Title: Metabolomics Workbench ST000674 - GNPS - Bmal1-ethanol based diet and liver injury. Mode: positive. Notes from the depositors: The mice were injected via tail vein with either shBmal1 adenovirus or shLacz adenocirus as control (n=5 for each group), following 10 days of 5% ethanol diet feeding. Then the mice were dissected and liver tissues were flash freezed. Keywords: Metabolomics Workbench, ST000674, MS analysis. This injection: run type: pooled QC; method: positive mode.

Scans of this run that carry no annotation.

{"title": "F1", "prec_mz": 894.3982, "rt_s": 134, "ms2": [[521.134,0.046],[594.173,0.119],[638.156,0.883],[656.171,0.068],[894.394,1.000]]}

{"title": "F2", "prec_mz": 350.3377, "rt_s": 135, "ms2": [[89.060,0.283],[133.086,0.114],[151.096,1.000],[333.298,0.367]]}

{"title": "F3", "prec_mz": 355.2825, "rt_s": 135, "ms2": [[295.194,1.000],[355.283,0.947]]}

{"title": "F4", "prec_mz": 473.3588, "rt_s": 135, "ms2": [[59.064,0.090],[295.194,0.375],[353.153,0.137],[353.232,0.049],[353.252,0.033],[355.212,0.066],[413.255,0.056],[473.357,1.000]]}

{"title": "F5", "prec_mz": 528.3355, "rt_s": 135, "ms2": [[104.108,0.066],[184.069,0.031],[186.074,0.031],[433.350,0.031],[447.430,0.032],[458.156,0.069],[468.159,0.049],[469.268,0.488],[528.342,1.000]]}

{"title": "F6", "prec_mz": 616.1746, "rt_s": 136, "ms2": [[498.153,0.015],[557.164,0.120],[616.176,1.000]]}

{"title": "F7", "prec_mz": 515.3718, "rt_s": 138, "ms2": [[59.062,0.019],[100.113,0.037],[101.115,0.048],[247.165,0.139],[265.172,0.142],[265.189,0.039],[273.182,0.244],[291.188,0.059],[411.170,0.213],[416.214,0.041],[462.378,0.011],[515.375,1.000]]}

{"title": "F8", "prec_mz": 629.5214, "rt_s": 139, "ms2": [[89.061,0.137],[133.085,0.327],[134.089,0.071],[177.113,0.162],[178.115,0.046],[222.143,0.045],[310.189,0.046],[327.200,0.073],[415.254,0.743],[416.255,1.000],[547.363,0.060],[612.475,0.198]]}

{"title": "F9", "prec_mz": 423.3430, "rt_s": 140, "ms2": [[240.107,0.017],[282.169,0.024],[305.234,0.038],[313.288,0.013],[321.209,0.097],[322.211,0.189],[323.230,0.058],[324.222,0.010],[328.042,0.033],[363.079,0.034],[405.346,0.022],[405.373,0.047],[406.295,0.022],[423.344,1.000]]}

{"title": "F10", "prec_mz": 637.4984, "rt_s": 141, "ms2": [[184.075,0.123],[185.074,0.038],[321.212,0.354],[359.231,0.030],[381.235,0.026],[577.452,0.236],[619.459,0.021],[637.499,1.000]]}

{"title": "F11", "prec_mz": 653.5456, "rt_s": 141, "ms2": [[59.064,0.090],[184.074,0.017],[186.078,0.007],[327.231,0.006],[355.222,0.006],[371.217,0.010],[371.231,0.012],[609.443,0.008],[635.397,0.014],[636.298,0.016],[636.328,0.006],[653.547,1.000]]}

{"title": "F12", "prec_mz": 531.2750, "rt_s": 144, "ms2": [[119.086,0.462],[133.065,0.095],[235.146,0.037],[243.100,0.021],[263.128,0.065],[307.115,0.031],[397.201,0.083],[411.180,0.088],[428.281,0.025],[471.306,0.021],[472.300,0.177],[531.275,1.000]]}

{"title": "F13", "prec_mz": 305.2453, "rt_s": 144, "ms2": [[113.067,0.093],[114.062,0.047],[175.080,0.029],[184.994,0.030],[193.096,0.030],[288.153,0.050],[305.245,1.000]]}

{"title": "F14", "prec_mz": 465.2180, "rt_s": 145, "ms2": [[197.073,0.060],[205.105,0.111],[220.123,0.294],[222.138,0.064],[223.152,0.211],[235.150,1.000],[237.158,0.119],[281.109,0.094],[299.124,0.067],[313.128,0.091],[331.141,0.646],[361.209,0.155],[403.250,0.052],[465.225,0.309]]}

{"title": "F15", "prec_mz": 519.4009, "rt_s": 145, "ms2": [[146.981,0.019],[223.173,0.018],[228.137,0.009],[239.160,0.084],[303.229,0.052],[313.287,0.015],[321.239,0.016],[382.381,0.012],[434.162,0.016],[459.246,0.062],[460.249,0.211],[501.391,0.034],[502.399,0.039],[517.737,0.013],[519.401,1.000]]}

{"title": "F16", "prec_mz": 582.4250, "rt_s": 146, "ms2": [[184.073,0.121],[506.359,0.072],[524.370,1.000],[582.423,0.123]]}

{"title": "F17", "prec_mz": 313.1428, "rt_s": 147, "ms2": [[91.054,1.000],[121.031,0.105],[149.024,0.895],[205.086,0.222]]}

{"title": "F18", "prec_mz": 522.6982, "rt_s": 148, "ms2": [[60.085,0.043],[88.113,0.268],[88.122,0.130],[104.111,0.249],[124.999,0.093],[184.075,1.000],[258.109,0.178],[323.220,0.200],[339.301,0.307],[459.223,0.357],[487.401,0.123],[500.802,0.062],[504.336,0.343],[504.349,0.365],[504.416,0.561],[505.425,0.561],[506.363,0.437]]}

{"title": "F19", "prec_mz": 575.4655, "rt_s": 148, "ms2": [[184.070,0.064],[279.223,0.052],[323.273,0.094],[377.094,0.040],[403.346,0.084],[403.365,0.042],[443.353,0.088],[461.342,0.045],[461.363,0.278],[475.388,0.068],[487.265,0.126],[546.357,0.426],[557.457,0.877],[575.463,1.000]]}

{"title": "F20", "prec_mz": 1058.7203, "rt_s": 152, "ms2": [[487.278,0.006],[506.364,0.008],[524.372,0.071],[525.396,0.006],[538.386,0.007],[546.354,0.052],[797.034,0.012],[917.967,0.007],[1047.739,0.154],[1048.714,0.006],[1048.744,0.013],[1058.720,1.000]]}

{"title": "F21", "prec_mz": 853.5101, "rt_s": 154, "ms2": [[184.074,0.051],[487.282,0.153],[506.360,0.050],[524.372,1.000],[535.356,0.072],[546.354,0.851],[853.511,0.184]]}

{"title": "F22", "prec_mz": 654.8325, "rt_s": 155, "ms2": [[337.024,0.050],[393.087,0.047],[525.180,0.145],[526.185,0.050],[581.242,0.493],[582.247,0.210],[637.305,1.000],[638.309,0.680]]}

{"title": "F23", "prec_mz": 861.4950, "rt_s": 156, "ms2": [[225.072,0.057],[513.806,0.042],[543.343,1.000],[543.851,0.048],[637.308,0.047],[659.282,0.202],[660.288,0.048],[817.315,0.074],[861.491,0.735]]}

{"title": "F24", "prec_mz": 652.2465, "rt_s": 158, "ms2": [[184.075,0.078],[635.291,1.000],[637.298,0.129],[643.315,0.074]]}

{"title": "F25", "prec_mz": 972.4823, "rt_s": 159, "ms2": [[581.244,0.173],[637.306,1.000],[638.312,0.077],[654.334,0.306],[972.481,0.197]]}

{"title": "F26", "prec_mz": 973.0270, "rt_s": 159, "ms2": [[581.243,0.167],[582.246,0.073],[637.305,1.000],[638.310,0.523],[654.332,0.277],[655.337,0.145]]}

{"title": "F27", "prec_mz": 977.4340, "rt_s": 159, "ms2": [[659.287,1.000],[660.289,0.071],[977.436,0.685]]}

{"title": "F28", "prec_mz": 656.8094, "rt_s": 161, "ms2": [[525.178,0.101],[527.186,0.082],[581.243,0.365],[582.247,0.083],[583.248,0.281],[637.305,1.000],[638.312,0.040],[639.311,0.959],[640.313,0.142],[648.295,0.041],[654.332,0.126],[656.809,0.262]]}

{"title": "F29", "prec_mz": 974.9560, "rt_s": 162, "ms2": [[581.238,0.130],[637.305,1.000],[638.309,0.106],[644.307,0.085],[654.338,0.117],[659.287,0.634],[660.312,0.041],[966.456,0.046],[974.958,0.596]]}

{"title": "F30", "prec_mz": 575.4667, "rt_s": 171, "ms2": [[279.117,0.032],[321.028,0.047],[335.176,0.073],[377.090,0.103],[433.153,0.514],[433.330,0.039],[447.344,0.024],[461.365,0.031],[521.435,0.024],[539.450,0.029],[557.454,0.242],[575.464,1.000]]}

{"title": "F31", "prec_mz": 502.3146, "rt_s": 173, "ms2": [[88.113,0.414],[151.073,0.064],[351.206,0.327],[370.350,0.185],[370.363,0.034],[485.263,0.077],[502.315,1.000]]}

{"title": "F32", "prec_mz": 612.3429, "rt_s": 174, "ms2": [[74.099,0.130],[152.078,0.038],[277.224,0.055],[279.229,0.123],[297.240,0.074],[315.245,0.038],[417.381,0.048],[418.381,0.058],[419.380,0.155],[457.016,0.061],[487.045,0.042],[487.067,0.125],[539.250,0.044],[559.384,0.050],[559.466,0.101],[577.489,0.145],[595.495,0.258],[612.342,1.000]]}

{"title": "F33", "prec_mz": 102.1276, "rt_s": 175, "ms2": [[58.068,0.077],[60.048,0.383],[60.085,0.141],[74.098,0.061],[102.130,1.000]]}

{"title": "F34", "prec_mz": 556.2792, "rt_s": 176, "ms2": [[159.080,0.203],[175.013,0.062],[223.064,0.061],[231.080,0.044],[266.999,0.046],[269.000,0.045],[281.053,0.040],[283.049,0.052],[355.070,0.093],[356.071,0.067],[357.067,0.214],[371.104,0.105],[372.102,0.066],[373.099,0.292],[483.192,0.134],[539.259,1.000],[556.277,0.093]]}

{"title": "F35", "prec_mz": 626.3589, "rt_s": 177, "ms2": [[88.114,0.188],[167.070,0.028],[433.367,0.137],[510.277,0.009],[609.262,0.016],[609.406,0.146],[626.359,1.000]]}

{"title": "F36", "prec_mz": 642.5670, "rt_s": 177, "ms2": [[245.228,0.041],[256.258,0.022],[263.236,0.076],[281.247,0.251],[299.258,0.063],[317.266,0.139],[326.310,0.028],[361.234,0.035],[362.234,0.046],[522.388,0.047],[560.369,0.037],[561.485,0.013],[579.496,0.046],[582.372,0.018],[625.260,0.031],[625.492,0.016],[625.521,0.018],[642.567,1.000]]}

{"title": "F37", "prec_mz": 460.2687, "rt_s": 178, "ms2": [[107.089,0.129],[119.088,1.000],[135.083,0.354],[219.181,0.041],[281.139,0.185],[415.208,0.761],[415.238,0.113],[460.273,0.983]]}

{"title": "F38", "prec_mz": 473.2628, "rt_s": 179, "ms2": [[59.061,1.000],[88.114,0.611]]}

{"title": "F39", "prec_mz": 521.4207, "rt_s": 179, "ms2": [[104.108,0.041],[121.099,0.030],[184.077,0.085],[334.313,0.049],[376.288,0.035],[377.354,0.035],[389.312,0.018],[391.349,0.036],[401.214,0.036],[461.260,0.077],[467.379,0.175],[468.385,0.058],[485.403,0.099],[486.403,0.089],[503.396,0.060],[503.422,0.101],[504.423,0.272],[521.420,1.000]]}

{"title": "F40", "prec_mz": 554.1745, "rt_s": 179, "ms2": [[207.032,0.098],[223.062,0.190],[267.000,0.152],[281.052,0.196],[355.070,0.605],[371.100,1.000],[420.194,0.050],[537.145,0.059],[554.174,0.215]]}

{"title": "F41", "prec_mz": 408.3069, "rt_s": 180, "ms2": [[81.021,0.120],[149.023,0.939],[167.033,0.115],[178.123,0.078],[192.143,0.090],[206.148,0.093],[221.178,0.325],[222.181,0.116],[248.169,0.082],[250.176,0.835],[266.172,0.490],[362.284,0.074],[362.305,0.265],[391.275,0.308],[391.293,0.154],[391.339,0.103],[406.298,0.362],[408.308,1.000]]}

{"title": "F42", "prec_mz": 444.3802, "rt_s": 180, "ms2": [[59.063,0.325],[59.071,0.063],[297.279,0.071],[324.220,0.111],[371.193,0.040],[381.379,0.201],[399.249,0.267],[399.260,0.041],[427.244,0.127],[427.308,0.043],[444.385,1.000]]}

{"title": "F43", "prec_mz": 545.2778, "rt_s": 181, "ms2": [[165.033,0.056],[183.042,0.181],[229.002,0.365],[379.106,0.161],[435.170,1.000],[545.282,0.487]]}

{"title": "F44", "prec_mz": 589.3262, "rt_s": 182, "ms2": [[59.063,0.239],[589.327,1.000]]}

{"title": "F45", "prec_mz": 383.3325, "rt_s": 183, "ms2": [[323.225,1.000],[383.331,0.775]]}

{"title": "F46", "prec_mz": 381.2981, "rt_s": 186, "ms2": [[320.950,0.024],[323.227,0.450],[363.302,0.039],[381.299,1.000]]}

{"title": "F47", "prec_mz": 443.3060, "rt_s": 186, "ms2": [[309.209,0.089],[323.226,1.000],[383.249,0.190]]}

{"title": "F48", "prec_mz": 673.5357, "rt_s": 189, "ms2": [[329.242,1.000],[367.282,0.175],[613.503,0.084],[673.534,0.722]]}

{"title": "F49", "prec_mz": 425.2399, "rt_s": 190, "ms2": [[80.949,0.268],[133.085,0.081],[160.992,0.178],[307.245,0.184],[324.238,1.000],[343.196,0.779],[367.289,0.638]]}

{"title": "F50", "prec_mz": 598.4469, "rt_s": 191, "ms2": [[219.175,1.000],[220.178,0.743],[581.379,0.109]]}

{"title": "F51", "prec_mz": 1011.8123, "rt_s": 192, "ms2": [[309.211,0.049],[667.518,1.000],[727.541,0.124],[1011.814,0.993]]}

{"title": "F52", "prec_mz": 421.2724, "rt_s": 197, "ms2": [[113.001,0.208],[169.026,1.000],[184.190,0.045],[257.005,0.317],[300.982,0.057],[313.013,0.058],[314.016,0.088],[321.136,0.295],[324.005,0.059],[325.039,0.178],[326.045,0.178],[338.961,0.091],[344.041,0.061]]}

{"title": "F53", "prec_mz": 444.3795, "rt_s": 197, "ms2": [[59.063,0.248],[310.219,0.044],[323.225,0.161],[324.228,0.435],[381.379,0.065],[384.256,0.247],[399.247,0.050],[399.267,0.075],[409.356,0.050],[444.383,1.000]]}

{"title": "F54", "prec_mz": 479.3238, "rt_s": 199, "ms2": [[59.063,0.287],[88.113,0.918],[89.117,0.290],[238.870,0.051],[309.209,0.047],[323.214,0.090],[419.207,0.051],[443.394,0.157],[461.187,0.071],[461.390,0.178],[479.324,1.000]]}

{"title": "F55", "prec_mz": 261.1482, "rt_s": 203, "ms2": [[54.986,0.138],[96.960,0.138],[98.978,1.000],[98.993,0.232],[99.975,0.140],[99.982,0.233],[139.008,0.110],[140.038,0.220],[141.005,0.328],[158.994,0.353],[159.044,0.118],[160.038,0.177],[201.059,0.198],[226.117,0.070]]}

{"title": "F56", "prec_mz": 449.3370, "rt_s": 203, "ms2": [[59.063,1.000],[367.294,0.072],[449.338,0.986]]}

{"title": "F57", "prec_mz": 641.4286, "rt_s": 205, "ms2": [[219.175,1.000],[361.235,0.043],[624.391,0.095]]}

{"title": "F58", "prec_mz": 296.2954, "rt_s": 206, "ms2": [[57.074,0.010],[88.078,0.015],[137.073,0.021],[149.024,0.251],[166.017,0.026],[184.014,0.034],[185.129,0.025],[195.062,0.038],[195.113,0.019],[205.086,0.032],[210.123,0.026],[236.140,0.035],[236.211,0.028],[240.082,0.039],[240.101,0.014],[279.157,0.120],[279.240,0.060],[296.296,1.000]]}

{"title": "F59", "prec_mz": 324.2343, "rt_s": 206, "ms2": [[69.072,0.027],[69.077,0.016],[83.087,0.016],[112.076,0.238],[123.111,0.013],[123.121,0.043],[146.062,0.199],[155.003,0.015],[179.180,0.016],[201.040,0.011],[241.152,0.012],[279.092,0.079],[324.235,1.000]]}

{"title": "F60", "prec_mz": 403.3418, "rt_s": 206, "ms2": [[71.054,0.043],[83.051,0.067],[101.057,0.044],[267.268,0.072],[385.337,1.000]]}
